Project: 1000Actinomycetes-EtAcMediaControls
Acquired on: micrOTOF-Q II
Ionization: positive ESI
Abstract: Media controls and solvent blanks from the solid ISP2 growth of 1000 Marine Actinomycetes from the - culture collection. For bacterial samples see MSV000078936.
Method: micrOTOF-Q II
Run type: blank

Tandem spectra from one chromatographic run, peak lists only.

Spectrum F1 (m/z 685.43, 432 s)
523.48=9
545.46=5
643.43=6
683.54=5
685.44=100

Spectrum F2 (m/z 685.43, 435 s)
164.01=4
427.29=2
523.47=8
524.47=2
545.46=4
643.44=7
644.43=3
683.52=2
685.44=100

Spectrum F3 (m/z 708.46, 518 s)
273.18=6
401.20=11
423.19=6
452.22=7
466.23=10
708.46=100

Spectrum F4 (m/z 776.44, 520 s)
226.95=7
387.20=8
401.21=6
466.23=4
708.46=100
709.46=36
710.47=12

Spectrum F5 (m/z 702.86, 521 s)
158.97=10
226.96=100
227.96=4
294.94=12
362.93=36
430.92=10
498.90=4
537.49=4
559.47=4
657.45=6
658.45=4
700.48=6
